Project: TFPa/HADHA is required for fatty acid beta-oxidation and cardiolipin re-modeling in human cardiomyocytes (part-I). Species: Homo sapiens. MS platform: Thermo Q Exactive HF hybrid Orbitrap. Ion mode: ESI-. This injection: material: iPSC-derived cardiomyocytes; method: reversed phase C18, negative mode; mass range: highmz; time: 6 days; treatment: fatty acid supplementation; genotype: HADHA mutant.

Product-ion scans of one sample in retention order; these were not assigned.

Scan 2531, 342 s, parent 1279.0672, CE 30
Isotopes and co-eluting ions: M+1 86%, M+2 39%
156.9112   19%; 279.2324   100%; 283.2651   37%; 304.2492   94%; 397.9603   16%; 400.3322   18%; 604.5289   17%; 712.5309   24%; 742.5411   33%; 1249.2515   21%

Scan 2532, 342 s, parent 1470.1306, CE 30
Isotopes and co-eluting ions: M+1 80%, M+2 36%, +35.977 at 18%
75.0286   23%; 304.2592   54%; 305.2473   65%; 306.2525   20%; 313.9267   19%; 331.2654   100%; 359.9551   20%; 436.2795   23%; 700.8431   20%; 750.5480   74%

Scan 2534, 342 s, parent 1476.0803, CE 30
304.2537   44%; 305.2488   100%; 331.2649   66%; 343.2359   8%; 436.2866   14%; 471.4890   9%; 712.4150   15%; 724.5341   42%; 750.5390   34%; 1276.0344   10%

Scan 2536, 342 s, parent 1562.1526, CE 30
121.0706   13%; 198.1732   14%; 211.2418   15%; 304.2496   62%; 305.2469   26%; 331.2654   100%; 436.2847   19%; 711.4877   15%; 750.5449   68%; 1473.6255   15%

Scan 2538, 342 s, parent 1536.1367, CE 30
141.1978   17%; 213.7206   15%; 227.7240   15%; 279.1023   17%; 304.2643   46%; 305.2477   100%; 539.2986   20%; 711.4578   24%; 724.5278   18%; 1217.6208   17%

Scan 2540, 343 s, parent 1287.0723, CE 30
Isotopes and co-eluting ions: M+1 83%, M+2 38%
110.0687   8%; 165.9959   8%; 304.2181   9%; 304.2537   38%; 305.2485   81%; 331.2640   89%; 399.3958   9%; 535.9338   8%; 711.3696   9%; 750.5414   100%

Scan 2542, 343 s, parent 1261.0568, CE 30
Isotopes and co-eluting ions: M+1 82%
80.9808   5%; 304.0073   5%; 304.2595   16%; 305.2492   100%; 593.7764   7%; 692.3565   6%; 711.2950   10%; 724.5292   38%; 789.2949   6%

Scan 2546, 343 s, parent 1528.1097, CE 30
79.9992   16%; 298.1680   17%; 304.2391   100%; 305.2483   35%; 331.2631   62%; 445.6034   18%; 509.1570   19%; 712.8019   41%

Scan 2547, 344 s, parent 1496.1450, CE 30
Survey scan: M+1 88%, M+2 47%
113.9391   18%; 172.9843   17%; 304.2599   49%; 305.2480   100%; 331.2627   73%; 750.5413   83%; 774.7540   22%

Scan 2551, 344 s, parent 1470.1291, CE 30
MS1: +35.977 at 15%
84.9638   12%; 129.1725   12%; 160.8812   14%; 304.2341   62%; 305.2485   100%; 333.7403   13%; 712.5607   24%; 724.5278   23%; 750.5479   23%; 901.5878   13%

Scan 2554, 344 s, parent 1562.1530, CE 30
86.9952   9%; 304.2289   28%; 304.2696   15%; 305.2497   100%; 318.5616   10%; 624.8741   11%; 652.4467   10%; 678.9468   10%; 750.5403   76%; 1202.4778   11%

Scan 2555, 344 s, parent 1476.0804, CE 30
128.8799   30%; 153.1443   30%; 304.2579   98%; 305.2489   100%; 401.2604   27%; 550.4897   26%; 612.5854   29%; 641.7013   30%; 711.4185   32%

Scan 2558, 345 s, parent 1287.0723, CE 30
304.2538   81%; 305.2483   100%; 337.1212   19%; 750.5429   43%; 819.7145   21%; 1273.4727   22%

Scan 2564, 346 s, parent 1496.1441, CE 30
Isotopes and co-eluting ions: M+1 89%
122.9473   5%; 304.2374   22%; 305.2491   100%; 462.2994   9%; 525.8090   5%; 750.5450   65%; 1108.0394   5%; 1371.7286   5%

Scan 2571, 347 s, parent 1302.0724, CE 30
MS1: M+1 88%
110.9591   16%; 238.9799   15%; 304.2194   30%; 304.2616   68%; 305.2501   100%; 339.0772   17%; 713.3060   19%; 750.5512   64%; 1232.0658   19%

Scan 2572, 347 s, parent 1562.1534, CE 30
82.0308   16%; 90.8580   17%; 304.2472   92%; 305.2483   100%; 473.0322   19%; 711.4411   21%; 750.5486   29%; 833.9652   22%; 1033.8251   21%

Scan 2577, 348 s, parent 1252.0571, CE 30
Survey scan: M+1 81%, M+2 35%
78.9576   7%; 129.1605   7%; 146.8540   7%; 255.2330   100%; 281.2481   89%; 298.9985   8%; 304.2539   33%; 389.2079   8%; 700.5317   59%; 712.3684   11%

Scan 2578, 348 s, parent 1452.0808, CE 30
187.0226   15%; 255.2321   20%; 281.2490   21%; 304.2485   100%; 305.2491   87%; 432.2289   15%; 484.8802   15%; 750.5533   19%; 1252.7927   18%

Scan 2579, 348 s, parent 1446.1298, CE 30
73.9296   11%; 255.2337   100%; 281.2491   91%; 304.2237   23%; 304.2647   19%; 700.5335   71%; 711.3795   12%; 711.4987   13%; 747.1764   12%; 1022.0710   11%

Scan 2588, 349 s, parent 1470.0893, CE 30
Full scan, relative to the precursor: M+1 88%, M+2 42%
84.0546   15%; 138.9499   15%; 255.2326   33%; 281.2480   98%; 283.2653   30%; 304.2302   46%; 305.2466   100%; 584.2117   17%; 700.5157   41%; 768.5507   54%

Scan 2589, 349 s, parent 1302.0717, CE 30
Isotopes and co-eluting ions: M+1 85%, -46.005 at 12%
105.1442   7%; 278.8497   8%; 303.2329   100%; 304.2275   18%; 304.2662   21%; 305.2485   9%; 464.3210   12%; 712.1979   10%; 750.5482   47%; 950.9272   8%

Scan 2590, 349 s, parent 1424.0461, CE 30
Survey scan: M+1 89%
153.8346   7%; 241.1249   6%; 255.2317   51%; 274.7498   6%; 281.2488   100%; 304.2536   30%; 436.2796   7%; 700.5270   33%; 711.4824   8%; 1424.0270   8%

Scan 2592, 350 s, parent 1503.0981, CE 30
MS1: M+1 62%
81.4650   15%; 82.0299   18%; 103.2496   15%; 115.6108   15%; 186.6202   16%; 303.2333   100%; 304.2655   36%; 394.7494   16%; 750.5435   27%; 751.5418   28%

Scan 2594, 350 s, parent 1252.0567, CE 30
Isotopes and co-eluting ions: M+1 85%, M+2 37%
196.0360   2%; 253.1651   2%; 255.2330   49%; 281.2487   100%; 281.2845   3%; 304.2620   6%; 436.2845   9%; 462.3090   2%; 700.5306   53%; 876.5649   2%

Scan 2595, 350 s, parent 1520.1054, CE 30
88.6512   19%; 102.4594   20%; 297.5558   21%; 303.2345   46%; 304.2554   83%; 305.2488   100%; 313.1875   21%; 538.1038   20%; 711.4887   23%; 750.5515   29%

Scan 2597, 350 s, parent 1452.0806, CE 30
78.9578   5%; 255.2328   39%; 259.2430   5%; 281.2485   98%; 303.1962   5%; 303.2332   100%; 304.2629   9%; 464.3153   18%; 700.5295   42%; 750.5479   61%

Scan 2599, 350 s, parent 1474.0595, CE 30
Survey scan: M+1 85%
119.9118   12%; 255.2328   29%; 273.0418   15%; 281.2495   100%; 303.2339   64%; 304.2333   60%; 711.4739   29%; 750.5435   16%; 930.2767   14%

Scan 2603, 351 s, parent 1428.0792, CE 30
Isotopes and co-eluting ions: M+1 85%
82.8823   7%; 135.0523   7%; 255.2319   12%; 281.2489   100%; 304.2522   29%; 700.5344   8%; 726.5593   9%; 874.6678   10%; 976.9778   9%

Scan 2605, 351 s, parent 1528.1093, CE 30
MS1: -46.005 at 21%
73.2880   55%; 86.7024   55%; 103.6114   59%; 140.1700   68%; 203.1700   58%; 303.2336   100%; 304.2260   98%; 329.2481   77%; 475.1809   54%; 711.4590   86%

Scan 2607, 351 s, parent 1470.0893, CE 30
83.1047   19%; 281.2474   39%; 304.2237   35%; 304.2646   42%; 305.2484   100%; 539.9249   20%

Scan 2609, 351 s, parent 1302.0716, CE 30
78.9579   4%; 207.9749   4%; 303.2329   100%; 304.2599   10%; 464.3123   14%; 491.7290   4%; 545.4709   4%; 611.3184   4%; 711.5319   5%; 750.5455   43%

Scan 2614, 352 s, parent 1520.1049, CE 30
109.3541   11%; 283.2650   41%; 303.2329   100%; 304.2433   44%; 305.2485   100%; 333.2808   19%; 352.7650   12%; 711.3953   15%; 750.5456   53%; 768.5607   56%

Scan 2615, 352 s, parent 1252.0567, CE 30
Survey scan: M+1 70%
104.9950   24%; 124.0697   24%; 281.2479   100%; 304.2553   87%; 700.5387   36%; 711.4629   23%

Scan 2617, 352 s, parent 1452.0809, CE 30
78.9578   12%; 255.2323   25%; 281.2488   100%; 303.2330   97%; 304.2215   7%; 304.2592   18%; 464.3140   14%; 700.5286   62%; 712.4261   6%; 750.5449   74%

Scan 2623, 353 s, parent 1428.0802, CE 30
117.0539   7%; 203.1591   8%; 239.8509   8%; 255.2315   12%; 281.2484   100%; 304.2242   17%; 304.2643   25%; 700.5331   16%; 726.5549   31%; 1187.5577   9%

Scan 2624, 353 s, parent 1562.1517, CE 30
91.6514   13%; 97.3648   16%; 163.3225   14%; 208.2330   19%; 231.0046   14%; 303.2342   100%; 304.2319   57%; 475.8284   17%; 711.5666   17%; 750.5442   26%

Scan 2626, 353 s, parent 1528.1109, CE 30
303.2338   100%; 304.2592   20%; 329.2480   75%; 713.0218   14%; 750.5396   39%; 751.5395   18%; 776.5565   46%; 777.5613   42%; 854.8779   11%; 1480.1617   11%

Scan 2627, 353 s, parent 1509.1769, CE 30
303.2313   100%; 304.2339   29%; 304.2675   16%; 344.6755   12%; 593.3346   11%; 711.5480   16%; 741.3082   12%; 750.5405   65%; 859.4764   11%; 1170.1016   14%

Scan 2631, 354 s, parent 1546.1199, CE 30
72.1952   21%; 73.1012   21%; 117.2905   21%; 150.9927   20%; 153.5610   19%; 304.2499   100%; 333.2812   38%; 336.6790   19%; 1292.2815   19%; 1303.2128   20%

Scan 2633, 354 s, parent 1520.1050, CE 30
106.6654   16%; 121.5797   18%; 153.1962   18%; 283.2658   19%; 303.2325   62%; 304.2418   100%; 305.2481   69%; 711.4871   20%; 957.0911   18%; 1196.0925   20%

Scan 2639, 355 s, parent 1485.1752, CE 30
121.0491   6%; 281.2488   100%; 304.2323   27%; 304.2675   8%; 320.2148   7%; 643.0742   7%; 713.2131   11%; 726.5414   36%; 1221.6447   9%

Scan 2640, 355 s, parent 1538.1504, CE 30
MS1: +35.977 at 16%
280.7831   7%; 281.2494   100%; 304.2563   32%; 310.4708   8%; 726.5398   33%

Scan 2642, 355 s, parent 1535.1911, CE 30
75.9029   26%; 202.3095   27%; 303.2332   61%; 304.2625   100%; 329.2472   98%; 713.6899   28%; 713.8140   37%; 776.5620   44%; 1330.1990   27%; 1343.1482   28%

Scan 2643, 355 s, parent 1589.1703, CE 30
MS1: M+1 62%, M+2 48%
304.2520   100%; 329.2467   25%; 695.6948   21%; 1133.5024   22%

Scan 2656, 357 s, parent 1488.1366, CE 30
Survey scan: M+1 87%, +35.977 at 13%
279.2344   48%; 281.2485   100%; 304.2277   27%; 304.2686   22%; 307.2647   16%; 312.7048   11%; 384.9281   12%; 478.1735   11%; 712.6844   11%; 726.5399   51%

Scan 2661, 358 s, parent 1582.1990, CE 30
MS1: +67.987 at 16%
75.8800   18%; 130.2230   18%; 255.2320   94%; 304.2480   100%; 333.2773   28%; 363.5430   21%; 493.8734   23%; 646.5662   21%; 706.1613   22%; 746.5698   34%

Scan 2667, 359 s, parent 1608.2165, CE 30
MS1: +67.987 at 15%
84.2763   21%; 85.5982   22%; 153.4335   23%; 255.2332   98%; 283.2646   30%; 304.2318   100%; 309.2829   23%; 495.4716   22%; 984.0178   26%; 1085.7786   23%

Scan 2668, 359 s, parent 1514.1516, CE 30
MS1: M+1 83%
75.7823   24%; 279.2341   100%; 281.2494   43%; 296.9263   23%; 304.2656   42%; 307.2640   34%; 697.8837   27%; 711.5357   32%; 726.5494   47%; 1116.9312   25%

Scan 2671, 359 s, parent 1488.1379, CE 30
279.2319   100%; 281.2476   28%; 304.1917   15%; 304.2547   67%; 314.7016   14%; 572.4041   14%; 681.2653   14%; 726.5472   60%; 1159.7184   14%; 1376.4890   16%

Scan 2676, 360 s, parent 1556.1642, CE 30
181.3779   6%; 283.2649   58%; 304.2615   26%; 305.2486   100%; 357.6098   7%; 430.1071   6%; 458.6779   8%; 714.2436   10%; 768.5560   48%; 994.4919   7%

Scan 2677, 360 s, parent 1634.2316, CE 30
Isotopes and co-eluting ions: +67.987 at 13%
81.6153   21%; 123.2875   23%; 255.2322   24%; 281.2495   100%; 304.2273   43%; 304.2631   41%; 316.2271   24%; 334.8587   21%; 754.1074   21%; 1484.6926   22%

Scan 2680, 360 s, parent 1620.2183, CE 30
104.6988   25%; 127.4476   26%; 153.1922   28%; 154.1316   27%; 166.5026   24%; 237.3032   26%; 304.2306   100%; 450.2275   24%; 757.2527   28%; 1216.9742   29%

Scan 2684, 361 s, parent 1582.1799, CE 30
112.5326   19%; 126.0175   20%; 283.2646   40%; 304.2567   79%; 331.2647   100%; 794.5760   26%; 795.5619   26%; 910.6700   22%; 1061.6829   20%; 1142.1766   19%

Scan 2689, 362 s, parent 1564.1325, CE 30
131.1889   24%; 263.7615   21%; 283.2629   27%; 304.2533   100%; 305.2490   43%; 307.5861   21%; 331.2632   22%; 711.6669   30%; 1162.7775   24%; 1199.6232   26%

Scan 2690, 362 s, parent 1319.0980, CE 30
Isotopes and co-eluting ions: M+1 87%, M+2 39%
144.0125   11%; 270.8273   11%; 283.2643   18%; 304.2587   38%; 305.2486   100%; 326.3847   13%; 711.4113   18%; 768.5596   22%; 786.0881   14%

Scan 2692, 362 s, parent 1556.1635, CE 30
78.9575   6%; 85.3950   2%; 140.0113   5%; 196.0368   2%; 283.2639   47%; 304.2416   10%; 305.2082   2%; 305.2486   100%; 480.3096   3%; 768.5563   43%

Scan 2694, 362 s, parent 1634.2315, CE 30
80.4331   9%; 281.2485   100%; 282.2526   16%; 283.2647   31%; 284.2671   9%; 304.2593   39%; 611.0891   8%; 761.9183   8%; 773.5814   10%; 915.2899   9%

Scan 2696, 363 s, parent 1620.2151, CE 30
127.6849   24%; 281.2487   100%; 283.2634   33%; 304.2214   38%; 304.2589   98%; 714.0219   41%; 772.5805   39%; 776.5455   22%; 1185.2412   23%; 1385.4205   23%

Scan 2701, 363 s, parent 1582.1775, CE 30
283.2643   72%; 304.2368   100%; 305.2499   96%; 331.2639   72%; 522.7711   19%; 713.6466   62%; 768.5637   26%; 794.5736   21%; 1096.9537   23%; 1139.8497   21%

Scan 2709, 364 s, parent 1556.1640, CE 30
78.9576   2%; 196.0363   2%; 283.2306   3%; 283.2642   48%; 304.2350   7%; 304.2691   2%; 305.2486   100%; 480.3113   4%; 562.4205   2%; 768.5554   50%
